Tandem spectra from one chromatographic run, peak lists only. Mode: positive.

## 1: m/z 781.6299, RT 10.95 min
336.1453(1.00)
290.1395(0.56)
246.1476(0.35)
309.2790(0.32)
244.1323(0.28)
292.1587(0.23)
318.1346(0.22)
778.5565(0.21)
467.3673(0.16)
274.1420(0.16)
316.1169(0.14)
354.1553(0.13)
639.4855(0.13)
337.1464(0.13)
465.3548(0.12)
339.2912(0.12)
392.2143(0.11)
480.3398(0.11)
591.4914(0.10)
410.2169(0.10)
603.5358(0.09)
592.5229(0.09)
319.1400(0.09)
779.4711(0.09)
291.1913(0.08)
319.2201(0.08)
310.2785(0.08)
779.5650(0.08)
466.3552(0.08)
779.6258(0.08)
779.5015(0.08)
589.4774(0.08)
313.2725(0.08)
590.4845(0.07)
169.0578(0.07)
279.2352(0.07)

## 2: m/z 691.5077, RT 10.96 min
691.5094(1.00)
689.4964(0.31)
579.3851(0.12)
551.5041(0.11)
577.3679(0.10)
580.3887(0.04)
552.5068(0.03)
467.2597(0.03)
453.2156(0.03)
578.3688(0.02)
327.0789(0.02)
395.3252(0.02)
565.3353(0.02)
565.3624(0.02)
566.3451(0.01)
242.0717(0.01)
549.4937(0.01)
466.2731(0.01)
468.2652(0.01)
384.3305(0.01)
465.2459(0.01)
377.3194(0.01)
591.5375(0.01)
378.2960(0.01)

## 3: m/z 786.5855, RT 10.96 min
786.5854(1.00)
784.5723(0.18)
783.5720(0.10)
674.4586(0.06)
309.2760(0.05)
675.4686(0.03)
279.0829(0.03)
672.4459(0.02)
281.0950(0.02)
291.1420(0.02)
227.1219(0.01)
503.3216(0.01)
194.9994(0.01)
310.2805(0.01)
782.6110(0.01)
198.9809(0.01)
575.4885(0.01)
319.2205(0.01)
205.0785(0.01)
219.1544(0.01)
511.3621(0.01)
440.3442(0.01)
489.3573(0.01)
591.5200(0.01)
676.5618(0.01)
530.3594(0.01)
784.4576(0.01)
640.4953(0.01)
229.1387(0.01)
533.3271(0.01)
246.1508(0.01)
641.5136(0.01)
265.2457(0.01)
689.5322(0.01)
320.2344(0.01)
203.1364(0.01)

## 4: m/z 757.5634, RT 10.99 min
757.5669(1.00)
645.4409(0.10)
613.4891(0.04)
195.0030(0.04)
515.3793(0.03)
432.2385(0.03)
755.5192(0.03)
463.3301(0.02)
577.5043(0.02)
691.5048(0.02)
467.3673(0.02)
646.4445(0.02)
648.4711(0.02)
468.3850(0.02)
194.0817(0.02)
713.4713(0.02)
502.3232(0.02)
504.3467(0.02)
755.5898(0.02)
563.4925(0.02)
713.3883(0.01)
503.3306(0.01)
231.0462(0.01)
754.5306(0.01)
489.3543(0.01)
648.4205(0.01)
437.3442(0.01)
201.1571(0.01)
237.1153(0.01)
381.2728(0.01)
384.2770(0.01)
184.0717(0.01)
195.9960(0.01)
689.4901(0.01)
501.3135(0.01)
614.5416(0.01)

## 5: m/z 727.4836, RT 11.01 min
727.4800(1.00)
725.4659(0.18)
589.5152(0.14)
585.4867(0.11)
564.5079(0.08)
706.5027(0.06)
604.5273(0.05)
363.1732(0.04)
539.4904(0.04)
707.5217(0.04)
684.4639(0.04)
358.2096(0.04)
293.2056(0.04)
683.4509(0.03)
563.4967(0.03)
580.3650(0.03)
708.5154(0.03)
455.2998(0.03)
395.3438(0.03)
353.3059(0.03)
364.1772(0.03)
725.6099(0.03)
725.5678(0.03)
294.2784(0.03)
359.1562(0.03)
239.1154(0.03)
613.4773(0.03)
316.1538(0.03)
467.3653(0.03)
502.4278(0.03)
396.2308(0.02)
571.5460(0.02)
428.2405(0.02)
210.0714(0.02)
265.2630(0.02)
565.4968(0.02)

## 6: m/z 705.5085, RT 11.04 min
705.5070(1.00)
563.5089(0.91)
453.2173(0.74)
579.3610(0.70)
703.5117(0.47)
565.5185(0.47)
564.5132(0.44)
691.4791(0.30)
327.0808(0.27)
580.3629(0.26)
565.3521(0.26)
593.3973(0.19)
702.5008(0.19)
359.0211(0.16)
702.5586(0.15)
307.1966(0.15)
645.5064(0.15)
227.0354(0.14)
454.2239(0.14)
251.0570(0.14)
692.4839(0.13)
536.4678(0.13)
548.3924(0.13)
591.5322(0.12)
467.2313(0.12)
224.1176(0.11)
273.1302(0.11)
294.2745(0.11)
239.2458(0.11)
692.4351(0.10)
703.5684(0.10)
304.2342(0.09)
430.3367(0.09)
647.4575(0.09)
356.0629(0.09)
279.1937(0.08)

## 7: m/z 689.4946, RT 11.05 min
689.4942(1.00)
577.3679(0.26)
241.0701(0.12)
579.3810(0.10)
578.3715(0.07)
465.2437(0.04)
197.0798(0.03)
633.5046(0.03)
551.5031(0.03)
223.0584(0.02)
687.5694(0.02)
195.0624(0.02)
239.0580(0.02)
453.2181(0.02)
327.0726(0.02)
550.4860(0.02)
240.0569(0.01)
565.3516(0.01)
353.1191(0.01)
467.2633(0.01)
359.3033(0.01)
222.0444(0.01)
169.0482(0.01)
395.3177(0.01)
580.3907(0.01)
313.2728(0.01)
341.3112(0.01)
447.2256(0.01)
279.2714(0.01)
297.1263(0.01)
633.4198(0.01)
259.0853(0.01)
448.2403(0.01)
183.1355(0.01)
185.0810(0.01)
633.4517(0.01)

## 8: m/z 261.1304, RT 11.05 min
261.1286(1.00)
232.1077(0.12)
259.1155(0.11)
202.8596(0.11)

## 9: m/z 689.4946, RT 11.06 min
689.4940(1.00)
577.3690(0.25)
578.3704(0.08)
551.5038(0.06)
241.0729(0.06)
579.3760(0.05)
633.5065(0.04)
223.0596(0.03)
687.5627(0.03)
195.0660(0.03)
465.2523(0.03)
297.1286(0.02)
549.4879(0.02)
395.3338(0.02)
521.3074(0.02)
566.3512(0.01)
687.6165(0.01)
384.3274(0.01)
439.1986(0.01)
552.4929(0.01)
467.2755(0.01)
466.2444(0.01)
580.3787(0.01)
378.2969(0.01)
686.5353(0.01)
565.3608(0.01)
482.3876(0.01)
243.0827(0.01)
687.6704(0.01)
633.4351(0.01)
341.3025(0.01)
397.3416(0.01)
365.2438(0.01)
634.4583(0.01)
224.0590(0.01)
623.4863(0.01)

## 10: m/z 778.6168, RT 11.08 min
775.5989(1.00)
774.5941(0.73)
465.3534(0.60)
277.2183(0.59)
505.3553(0.58)
776.5929(0.53)
776.5377(0.51)
467.3690(0.41)
481.3455(0.37)
290.1349(0.37)
589.4905(0.36)
479.3441(0.35)
468.3860(0.31)
591.4930(0.28)
279.2304(0.27)
334.1211(0.24)
517.3490(0.23)
617.5089(0.22)
618.5132(0.22)
493.3884(0.20)
244.1316(0.20)
263.1293(0.19)
466.3787(0.18)
280.2373(0.18)
390.1843(0.18)
271.2251(0.17)
490.2579(0.17)
358.2428(0.17)
589.5270(0.17)
494.4193(0.16)
283.2410(0.16)
251.2185(0.16)
355.0713(0.16)
359.0258(0.15)
339.2867(0.15)
745.6158(0.15)

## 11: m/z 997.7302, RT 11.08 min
997.7264(1.00)
995.7119(0.67)
994.6852(0.16)
275.1997(0.07)
507.4114(0.06)
659.4828(0.06)
380.2348(0.06)
833.4070(0.05)
521.3492(0.05)
218.1158(0.05)
762.5243(0.05)
939.6818(0.05)
493.3807(0.05)
613.4779(0.05)
759.5764(0.05)
828.6318(0.04)
280.2509(0.04)
511.2682(0.04)
209.1528(0.04)
436.1921(0.04)
827.5965(0.04)
883.5914(0.04)
675.5027(0.04)
619.4633(0.04)
218.1863(0.04)
516.3112(0.04)
617.2841(0.04)
654.4775(0.04)
566.4012(0.04)
868.6807(0.04)
577.3217(0.04)
941.6484(0.04)
351.2460(0.04)
491.3728(0.04)
516.3387(0.04)
942.7317(0.04)

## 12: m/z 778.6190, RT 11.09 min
277.2139(1.00)
776.5568(0.76)
467.3706(0.72)
775.5919(0.66)
774.5964(0.50)
505.3513(0.47)
589.4836(0.45)
465.3554(0.32)
618.5328(0.31)
290.1377(0.29)
479.3360(0.26)
617.5074(0.26)
495.3734(0.26)
694.0052(0.24)
244.1312(0.21)
659.5264(0.21)
461.3346(0.21)
480.3438(0.21)
249.2263(0.21)
279.2351(0.20)
189.1331(0.19)
355.0718(0.19)
778.6096(0.19)
403.3172(0.19)
493.3803(0.19)
776.6382(0.18)
259.2038(0.18)
278.2248(0.18)
591.4990(0.18)
300.0598(0.17)
334.1298(0.17)
747.5206(0.16)
293.2099(0.15)
437.3366(0.15)
468.3721(0.15)
523.3417(0.15)

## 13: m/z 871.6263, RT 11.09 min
871.6238(1.00)
868.6441(0.34)
869.6546(0.19)
801.6261(0.08)
519.3793(0.07)
280.2339(0.06)
575.5180(0.06)
239.1488(0.06)
573.3900(0.06)
867.6297(0.06)
556.4066(0.05)
487.3558(0.05)
617.5355(0.05)
237.0746(0.05)
438.3380(0.04)
321.1552(0.04)
617.3594(0.04)
486.3466(0.04)
596.4585(0.04)
334.1656(0.04)
336.1888(0.04)
591.4626(0.04)
312.2929(0.04)
579.4200(0.04)
344.1640(0.03)
505.3811(0.03)
595.4074(0.03)
521.3516(0.03)
637.4592(0.03)
615.3824(0.03)
331.2608(0.03)
528.2999(0.03)
868.8569(0.03)
235.9111(0.03)
261.1822(0.03)
334.2033(0.03)

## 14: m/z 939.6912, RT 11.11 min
939.6876(1.00)
937.6702(0.51)
936.6562(0.27)
935.6578(0.11)
575.4016(0.09)
590.4797(0.08)
419.2115(0.08)
593.3904(0.06)
523.4828(0.06)
659.5020(0.05)
668.4429(0.05)
657.4276(0.05)
218.1076(0.04)
230.1251(0.04)
508.4192(0.04)
870.6305(0.04)
457.3252(0.04)
249.1022(0.04)
309.2182(0.04)
706.5645(0.04)
323.1173(0.04)
547.4080(0.04)
463.2819(0.04)
882.7112(0.04)
611.4835(0.04)
705.5444(0.04)
680.4202(0.04)
776.5078(0.04)
885.7955(0.04)
774.5746(0.04)
185.1462(0.04)
298.2000(0.04)
709.4335(0.04)
629.4695(0.04)
505.3457(0.04)
565.4011(0.04)

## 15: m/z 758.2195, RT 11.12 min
299.0623(1.00)
359.0263(0.68)
415.0401(0.41)
300.0598(0.38)
341.0188(0.38)
281.0501(0.36)
416.0400(0.32)
225.0417(0.26)
355.0721(0.25)
195.0030(0.22)
301.0600(0.22)
221.0812(0.21)
417.0368(0.21)
360.0285(0.20)
429.0917(0.19)
239.0934(0.17)
356.0769(0.17)
361.0314(0.16)
430.0909(0.16)
326.9658(0.14)
756.5490(0.13)
344.9784(0.13)
240.0955(0.12)
504.3263(0.10)
303.0244(0.09)
503.1355(0.09)
283.0368(0.08)
506.2520(0.07)
686.6081(0.07)
503.1017(0.07)
241.0869(0.07)
342.0183(0.07)
205.1053(0.07)
755.5072(0.07)
470.2729(0.07)
756.6511(0.07)

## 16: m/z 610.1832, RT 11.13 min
355.0695(1.00)
299.0615(0.61)
285.0081(0.55)
239.0931(0.49)
266.9973(0.25)
281.0517(0.24)
357.0677(0.24)
356.0697(0.24)
300.0602(0.23)
400.9831(0.19)
418.9951(0.16)
221.0841(0.16)
286.0083(0.13)
420.0009(0.11)
303.0214(0.11)
416.0396(0.10)
402.9796(0.10)
301.0571(0.08)
359.0334(0.08)
420.9941(0.07)
373.0767(0.06)
608.6104(0.06)
286.9984(0.06)
344.9791(0.06)
268.9773(0.05)
267.9971(0.05)
341.0240(0.05)
401.9745(0.05)
415.0332(0.05)
279.1623(0.05)
239.1767(0.04)
358.0722(0.04)
375.0731(0.04)
369.0040(0.04)
277.2202(0.04)
421.9870(0.04)

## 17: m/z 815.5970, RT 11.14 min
815.6009(1.00)
813.5833(0.45)
811.5985(0.13)
577.5244(0.11)
784.5590(0.08)
812.5949(0.06)
534.3488(0.06)
548.3864(0.06)
611.4566(0.05)
545.3693(0.05)
409.0909(0.05)
705.5152(0.05)
762.4974(0.05)
779.5351(0.04)
565.3353(0.04)
320.1914(0.04)
685.5116(0.04)
800.6374(0.04)
483.3607(0.04)
615.4860(0.04)
261.0337(0.04)
611.5091(0.04)
560.3503(0.04)
617.4922(0.04)
787.0282(0.04)
404.1666(0.04)
776.5529(0.04)
421.1106(0.03)
641.9210(0.03)
297.2820(0.03)
318.2548(0.03)
539.3196(0.03)
748.6120(0.03)
213.1096(0.03)
365.0472(0.03)
453.3618(0.03)

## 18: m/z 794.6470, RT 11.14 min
479.3714(1.00)
791.5798(0.82)
792.5872(0.59)
790.5817(0.53)
617.5092(0.51)
279.2291(0.46)
339.2914(0.42)
495.3681(0.41)
477.3624(0.35)
601.5195(0.34)
618.5180(0.31)
481.3500(0.25)
481.3890(0.24)
265.2516(0.23)
639.4971(0.21)
493.3497(0.20)
678.4420(0.20)
507.3746(0.19)
759.6154(0.19)
494.3534(0.18)
515.3302(0.15)
752.5117(0.15)
251.2433(0.15)
511.3615(0.15)
198.9737(0.14)
659.5172(0.13)
319.2191(0.12)
501.3551(0.12)
582.9894(0.12)
480.3763(0.12)
607.3852(0.12)
705.4903(0.12)
451.4026(0.12)
655.4731(0.12)
792.4910(0.12)
195.0013(0.11)

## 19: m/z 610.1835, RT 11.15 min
355.0697(1.00)
285.0078(0.54)
299.0605(0.44)
239.0936(0.38)
356.0707(0.34)
357.0679(0.23)
418.9942(0.20)
221.0848(0.17)
400.9837(0.14)
266.9987(0.14)
281.0499(0.13)
415.0352(0.12)
286.0102(0.12)
300.0626(0.11)
240.0945(0.09)
344.9751(0.09)
303.0200(0.08)
401.9858(0.08)
287.0073(0.07)
326.9627(0.07)
373.0807(0.06)
222.0860(0.06)
419.9979(0.06)
420.9926(0.06)
301.0605(0.05)
267.9984(0.05)
225.0448(0.05)
402.9849(0.04)
283.0411(0.04)
268.9820(0.04)
416.0341(0.04)
241.0892(0.04)
282.0503(0.03)
341.0145(0.03)
304.0197(0.03)
359.0243(0.03)

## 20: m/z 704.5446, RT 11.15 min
434.2875(1.00)
322.1636(0.99)
286.1409(0.77)
304.1544(0.59)
350.1575(0.49)
579.3574(0.48)
462.2825(0.46)
704.5419(0.41)
453.2189(0.33)
327.0793(0.30)
580.3630(0.23)
592.4229(0.19)
563.4977(0.17)
323.1702(0.15)
281.1378(0.14)
245.1150(0.13)
287.1471(0.12)
417.2818(0.12)
190.1243(0.11)
305.1555(0.10)
276.1598(0.10)
351.1674(0.09)
454.2207(0.09)
463.2907(0.09)
581.3649(0.08)
593.4277(0.08)
416.2802(0.08)
268.1299(0.08)
564.5014(0.07)
546.4051(0.07)
574.4100(0.07)
263.1277(0.06)
435.2997(0.06)
701.5660(0.06)
468.2350(0.05)
565.5108(0.05)

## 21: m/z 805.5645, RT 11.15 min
803.6086(1.00)
802.6188(0.59)
277.2144(0.47)
801.6052(0.41)
493.3856(0.39)
505.3420(0.22)
547.3618(0.21)
507.3671(0.18)
748.4650(0.17)
494.4014(0.15)
515.3749(0.14)
737.4727(0.14)
615.4877(0.13)
278.2231(0.13)
347.1725(0.13)
351.2545(0.13)
418.0479(0.12)
646.5077(0.12)
690.5512(0.12)
339.2880(0.12)
453.3566(0.12)
803.7254(0.12)
290.1414(0.12)
211.0082(0.11)
421.2853(0.11)
508.3734(0.11)
243.2167(0.11)
377.2115(0.11)
239.9935(0.11)
335.3093(0.11)
802.8318(0.11)
199.1465(0.11)
373.1894(0.11)
275.2020(0.11)
491.3930(0.11)
774.8663(0.11)

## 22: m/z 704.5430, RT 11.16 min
286.1438(1.00)
434.2886(0.87)
304.1541(0.80)
322.1625(0.73)
350.1600(0.70)
579.3596(0.62)
462.2826(0.52)
704.5403(0.42)
580.3683(0.40)
453.2238(0.38)
563.5007(0.35)
351.1616(0.27)
276.1566(0.27)
327.0767(0.22)
435.2929(0.19)
323.1674(0.19)
287.1475(0.17)
190.1221(0.17)
592.4208(0.15)
245.1165(0.15)
546.4073(0.14)
463.2839(0.13)
564.5043(0.13)
454.2207(0.12)
305.1608(0.11)
263.1295(0.11)
332.1477(0.10)
416.2788(0.10)
574.4119(0.08)
480.2957(0.08)
281.1378(0.08)
464.2823(0.07)
279.1965(0.07)
547.4218(0.07)
701.5303(0.07)
288.1507(0.07)

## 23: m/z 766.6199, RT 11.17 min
705.5025(1.00)
706.5031(0.53)
579.3611(0.50)
493.3497(0.48)
580.3626(0.40)
591.5028(0.28)
453.3521(0.28)
603.5413(0.25)
763.5225(0.24)
494.3538(0.21)
592.4977(0.20)
424.2676(0.19)
279.2377(0.19)
453.2229(0.19)
480.3340(0.19)
764.5110(0.19)
626.5272(0.16)
625.5281(0.15)
454.3658(0.15)
727.4750(0.14)
764.1826(0.14)
587.3282(0.13)
728.4797(0.13)
251.2374(0.12)
762.4998(0.12)
266.1405(0.12)
707.5074(0.12)
723.4952(0.11)
183.1382(0.11)
575.5052(0.11)
575.5258(0.10)
302.0615(0.10)
515.3408(0.09)
327.0784(0.09)
724.4958(0.09)
763.7725(0.09)

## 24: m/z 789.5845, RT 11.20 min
787.6010(1.00)
789.5869(0.99)
787.6583(0.46)
617.5059(0.36)
786.5893(0.31)
493.3503(0.28)
728.4796(0.22)
785.6005(0.20)
297.2442(0.12)
491.3359(0.10)
231.1457(0.10)
731.5941(0.10)
727.4910(0.09)
579.3689(0.09)
729.5078(0.09)
532.3848(0.09)
213.1090(0.08)
258.1583(0.08)
328.2325(0.08)
271.9911(0.08)
215.1216(0.08)
705.4982(0.08)
533.3260(0.08)
245.0958(0.08)
733.5261(0.07)
770.6549(0.07)
405.3562(0.07)
496.3927(0.07)
479.3738(0.07)
262.2257(0.07)
267.1180(0.07)
303.0542(0.07)
729.4737(0.07)
740.4223(0.07)
618.5270(0.07)
480.4103(0.06)

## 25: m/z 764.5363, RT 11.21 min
762.4983(1.00)
705.4991(0.80)
579.3556(0.49)
706.5062(0.35)
453.2168(0.17)
580.3607(0.16)
301.0587(0.15)
360.0274(0.15)
300.0641(0.15)
493.3481(0.14)
723.4878(0.13)
453.3558(0.12)
762.6161(0.12)
362.0264(0.11)
227.0449(0.11)
727.4795(0.10)
341.0198(0.10)
356.0715(0.10)
418.0322(0.09)
707.5227(0.08)
625.5228(0.08)
302.0688(0.08)
183.1410(0.07)
343.0196(0.07)
581.3710(0.07)
591.5117(0.07)
279.2310(0.07)
603.5391(0.07)
359.0297(0.07)
357.0724(0.06)
239.0874(0.06)
604.5327(0.06)
222.0822(0.06)
225.0415(0.05)
494.2570(0.05)
361.0336(0.05)

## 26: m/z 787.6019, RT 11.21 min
787.6013(1.00)
785.5858(0.46)
727.4879(0.24)
784.5757(0.11)
613.4906(0.08)
615.4888(0.07)
576.5103(0.07)
728.4921(0.07)
321.2431(0.07)
489.3495(0.06)
469.3751(0.06)
783.5749(0.05)
659.5235(0.05)
531.3621(0.05)
504.3290(0.04)
617.5409(0.04)
239.0737(0.04)
616.4979(0.04)
457.3273(0.04)
369.2297(0.04)
771.6052(0.04)
468.3756(0.04)
579.3751(0.04)
705.4964(0.03)
520.3062(0.03)
695.4695(0.03)
526.3650(0.03)
480.3759(0.03)
528.3487(0.03)
614.4884(0.03)
227.0684(0.03)
307.2616(0.03)
433.2464(0.03)
534.3329(0.03)
576.6155(0.03)
660.5212(0.03)

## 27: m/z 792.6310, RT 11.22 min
493.3492(1.00)
617.5073(0.88)
479.3692(0.81)
279.2309(0.64)
789.5981(0.52)
790.5988(0.50)
788.6039(0.36)
618.5253(0.31)
494.3525(0.27)
639.4910(0.24)
183.1357(0.20)
733.5278(0.19)
480.3676(0.18)
728.4775(0.18)
478.3642(0.17)
481.3849(0.17)
482.3869(0.16)
339.2933(0.16)
603.5322(0.14)
727.4756(0.13)
788.5502(0.13)
297.2513(0.13)
523.3685(0.12)
292.2157(0.12)
490.4118(0.12)
601.5116(0.12)
233.2260(0.12)
381.2633(0.12)
475.3386(0.12)
225.1518(0.12)
734.5252(0.12)
759.6262(0.12)
707.4974(0.11)
189.1257(0.11)
247.2328(0.11)
282.0950(0.11)

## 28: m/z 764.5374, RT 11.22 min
705.5040(1.00)
762.5009(0.79)
579.3555(0.72)
706.5007(0.56)
493.3516(0.24)
453.2226(0.20)
453.3564(0.20)
299.0581(0.16)
761.5706(0.15)
492.2366(0.13)
727.4821(0.12)
302.0581(0.11)
383.1393(0.11)
724.4857(0.10)
580.3536(0.10)
707.5197(0.10)
625.5166(0.10)
300.0581(0.10)
760.5723(0.09)
723.5140(0.08)
603.5356(0.08)
285.0023(0.08)
313.2110(0.08)
357.0668(0.07)
283.0461(0.07)
282.0511(0.07)
279.2323(0.07)
359.0396(0.06)
419.0337(0.06)
342.0117(0.06)
415.2227(0.06)
417.0324(0.06)
762.6379(0.06)
241.0887(0.06)
550.4890(0.06)
727.4381(0.06)

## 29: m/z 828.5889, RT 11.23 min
828.6011(1.00)
706.5092(0.32)
705.5018(0.25)
762.4973(0.21)
579.3623(0.18)
825.5828(0.17)
824.6100(0.17)
771.5685(0.16)
825.6219(0.15)
617.5175(0.12)
772.5636(0.11)
826.5789(0.10)
525.3801(0.09)
774.5609(0.09)
189.0918(0.09)
641.4875(0.09)
546.3440(0.09)
367.2566(0.09)
716.4685(0.08)
770.5462(0.08)
244.0752(0.08)
327.0642(0.08)
762.6140(0.07)
273.1309(0.07)
629.4470(0.07)
581.3968(0.07)
326.3330(0.07)
495.3925(0.07)
658.6533(0.07)
773.6046(0.07)
497.1522(0.07)
768.3614(0.06)
554.3648(0.06)
295.1458(0.06)
574.4933(0.06)
227.1282(0.06)

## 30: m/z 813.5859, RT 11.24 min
813.5975(1.00)
811.6008(0.10)
611.4636(0.07)
577.5297(0.07)
809.5699(0.05)
389.2017(0.04)
323.3117(0.04)
493.3898(0.04)
515.3789(0.04)
367.2067(0.04)
531.3597(0.04)
563.5017(0.04)
491.4487(0.04)
425.2986(0.04)
756.5136(0.04)
563.3730(0.04)
265.2323(0.03)
591.4757(0.03)
723.4872(0.03)
253.2655(0.03)
276.2006(0.03)
219.1347(0.03)
467.3568(0.03)
554.4476(0.03)
705.4924(0.03)
198.1444(0.03)
243.2148(0.03)
585.5290(0.03)
759.6240(0.03)
499.3909(0.03)
517.3651(0.03)
810.6015(0.03)
381.2600(0.03)
390.3318(0.03)
511.3524(0.03)
530.3441(0.03)

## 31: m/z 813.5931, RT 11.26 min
811.5989(1.00)
515.3806(0.44)
641.5103(0.31)
531.3604(0.30)
611.4635(0.25)
491.3708(0.24)
557.3397(0.23)
321.2437(0.23)
589.4792(0.21)
520.3696(0.20)
745.5544(0.19)
577.5154(0.19)
521.3731(0.19)
467.3666(0.18)
518.3721(0.18)
493.3513(0.18)
602.5131(0.17)
792.2883(0.16)
507.3515(0.16)
810.6420(0.16)
184.0703(0.16)
352.1380(0.16)
533.4171(0.16)
338.0854(0.15)
206.1553(0.15)
584.3488(0.14)
705.4818(0.14)
809.6008(0.14)
311.2654(0.14)
642.0903(0.14)
645.4919(0.14)
364.2466(0.14)
271.9919(0.14)
775.6079(0.14)
239.9522(0.13)
255.1667(0.13)

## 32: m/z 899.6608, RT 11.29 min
899.6548(1.00)
897.6387(0.16)
895.6512(0.14)
727.4814(0.11)
897.6934(0.11)
897.7562(0.10)
896.6265(0.10)
337.0957(0.07)
604.4186(0.06)
619.4026(0.06)
205.1184(0.06)
339.1083(0.06)
319.0840(0.05)
657.2549(0.05)
411.1543(0.05)
395.1720(0.05)
505.2910(0.04)
233.1909(0.04)
295.1138(0.04)
319.2339(0.04)
291.1913(0.04)
507.3932(0.04)
195.0000(0.04)
823.5568(0.04)
841.5954(0.04)
551.4307(0.04)
602.3896(0.04)
393.1519(0.04)
563.4882(0.04)
896.8141(0.04)
373.1464(0.04)
607.3754(0.04)
530.3929(0.03)
840.5926(0.03)
407.3648(0.03)
564.4338(0.03)

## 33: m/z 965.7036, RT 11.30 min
965.7020(1.00)
963.6840(0.37)
390.1578(0.13)
962.6891(0.11)
344.1483(0.11)
291.1973(0.11)
962.6472(0.10)
408.1625(0.09)
251.2374(0.09)
627.4767(0.08)
961.6882(0.08)
643.4506(0.08)
293.2136(0.07)
606.4868(0.07)
589.4755(0.07)
632.4909(0.07)
336.1603(0.07)
619.5249(0.07)
618.5132(0.06)
901.7094(0.06)
711.4588(0.06)
889.7084(0.06)
961.7488(0.06)
265.1682(0.06)
547.4048(0.06)
727.4708(0.06)
601.5143(0.06)
378.1411(0.05)
709.4821(0.05)
406.2661(0.05)
616.5117(0.05)
881.6573(0.05)
693.5095(0.05)
608.4935(0.05)
854.5792(0.05)
363.1794(0.05)

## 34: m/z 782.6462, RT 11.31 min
467.3704(1.00)
491.3727(0.72)
727.4800(0.52)
507.3737(0.49)
508.3714(0.45)
529.3511(0.43)
613.4786(0.40)
551.3330(0.33)
575.5035(0.27)
591.4958(0.27)
319.2243(0.24)
780.5945(0.24)
592.4931(0.24)
576.5023(0.22)
468.3747(0.22)
493.3846(0.21)
531.3562(0.19)
279.2275(0.17)
480.3225(0.16)
353.2709(0.16)
492.3771(0.14)
589.5204(0.14)
175.1448(0.13)
170.1293(0.12)
350.1957(0.12)
490.3641(0.12)
663.4611(0.12)
489.3534(0.11)
590.3705(0.11)
263.2351(0.11)
728.4886(0.11)
198.9787(0.10)
547.3834(0.10)
705.5076(0.10)
750.5714(0.10)
465.3543(0.10)

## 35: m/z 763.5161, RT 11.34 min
579.3576(1.00)
705.4948(0.97)
706.4911(0.51)
607.3834(0.46)
664.3205(0.42)
551.3254(0.37)
453.2147(0.30)
761.5843(0.29)
665.3237(0.22)
507.3627(0.18)
626.5050(0.17)
707.4922(0.17)
495.2721(0.15)
696.3123(0.14)
580.3695(0.14)
625.5151(0.14)
581.3659(0.13)
261.2142(0.11)
454.2094(0.11)
233.1893(0.10)
208.1006(0.10)
760.4674(0.10)
227.1275(0.10)
496.2625(0.10)
497.8344(0.10)
723.3227(0.10)
717.6030(0.09)
300.2761(0.09)
323.2689(0.09)
494.3916(0.09)
592.4282(0.09)
228.1345(0.09)
468.3586(0.09)
719.4099(0.09)
265.2448(0.08)
592.5060(0.08)

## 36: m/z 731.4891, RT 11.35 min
728.4905(1.00)
729.4887(0.44)
687.4398(0.42)
727.4804(0.34)
686.4401(0.26)
688.4410(0.22)
551.3289(0.18)
647.4189(0.16)
607.3934(0.12)
495.2692(0.07)
648.4249(0.07)
720.3911(0.07)
689.4370(0.07)
692.3973(0.06)
729.5705(0.06)
691.4062(0.05)
589.5054(0.05)
552.3186(0.05)
721.4326(0.05)
608.3974(0.04)
729.6447(0.04)
663.4512(0.04)
649.5280(0.04)
685.4337(0.04)
692.9104(0.03)
705.4481(0.03)
693.4037(0.03)
197.0845(0.03)

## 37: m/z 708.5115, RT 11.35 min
551.3282(1.00)
607.3907(0.86)
495.2659(0.42)
453.2197(0.41)
579.3596(0.40)
705.4988(0.38)
608.4003(0.34)
663.4463(0.28)
580.3629(0.27)
552.3375(0.23)
496.2679(0.19)
664.4509(0.18)
454.2207(0.15)
647.4242(0.12)
706.5042(0.11)
687.4555(0.11)
609.3931(0.11)
327.0844(0.10)
328.0858(0.09)
613.4676(0.09)
237.2211(0.08)
553.3326(0.07)
706.5489(0.06)
581.3802(0.06)
554.3390(0.06)
467.2427(0.06)
439.1926(0.05)
550.4926(0.05)
295.1959(0.05)
377.1862(0.04)
177.1196(0.04)
551.6333(0.04)
552.4333(0.04)
664.3572(0.04)
464.2950(0.04)
664.3132(0.04)

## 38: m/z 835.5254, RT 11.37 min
173.0808(1.00)
831.6094(0.48)
686.4467(0.47)
355.0674(0.44)
299.0598(0.43)
833.6183(0.32)
281.0519(0.30)
705.5064(0.30)
305.0131(0.26)
685.4284(0.26)
247.1105(0.24)
221.0822(0.21)
748.5980(0.21)
539.2955(0.20)
749.5563(0.20)
301.0711(0.19)
832.6165(0.19)
581.2993(0.18)
607.4066(0.18)
174.1215(0.17)
227.0159(0.17)
176.0936(0.16)
670.9668(0.16)
285.0177(0.15)
818.6229(0.15)
176.1265(0.15)
226.0436(0.15)
550.3902(0.15)
799.2360(0.15)
232.1382(0.14)
341.0195(0.14)
281.0888(0.14)
624.4760(0.14)
432.1037(0.13)
707.4940(0.13)
797.5336(0.13)

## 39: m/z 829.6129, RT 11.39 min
829.6166(1.00)
827.6041(0.15)
705.4942(0.11)
547.3640(0.07)
706.5118(0.06)
707.5060(0.05)
531.3718(0.05)
299.0592(0.04)
826.6088(0.04)
580.3693(0.04)
355.0696(0.03)
762.5060(0.03)
228.1285(0.03)
371.0976(0.03)
641.5027(0.03)
366.2310(0.03)
319.2244(0.03)
533.3750(0.02)
545.3447(0.02)
643.5275(0.02)
709.5338(0.02)
825.5765(0.02)
233.1784(0.02)
480.1754(0.02)
552.3596(0.02)
447.0966(0.02)
279.2316(0.02)
321.2480(0.02)
350.1959(0.02)
600.3952(0.02)
297.0698(0.02)
359.0198(0.02)
439.3366(0.02)
503.4092(0.02)
548.3548(0.02)
579.3677(0.02)

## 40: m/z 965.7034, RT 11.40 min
965.6980(1.00)
963.6846(0.79)
390.1532(0.15)
293.2083(0.11)
683.4444(0.08)
309.2719(0.06)
962.6982(0.06)
623.3838(0.06)
633.4979(0.05)
211.1298(0.05)
703.4396(0.05)
681.4510(0.05)
855.6672(0.05)
583.2729(0.05)
558.3753(0.05)
362.1646(0.05)
615.5062(0.05)
261.1706(0.04)
961.6929(0.04)
563.3826(0.04)
671.5148(0.04)
675.4711(0.04)
772.3419(0.04)
273.1888(0.04)
346.1566(0.04)
889.7009(0.04)
202.1032(0.04)
332.1622(0.04)
465.2269(0.04)
408.1786(0.04)
416.1759(0.04)
388.1346(0.04)
950.7142(0.04)
865.6282(0.04)
347.1087(0.04)
653.4714(0.04)

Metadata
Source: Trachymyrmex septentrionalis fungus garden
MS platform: maXis
Sample: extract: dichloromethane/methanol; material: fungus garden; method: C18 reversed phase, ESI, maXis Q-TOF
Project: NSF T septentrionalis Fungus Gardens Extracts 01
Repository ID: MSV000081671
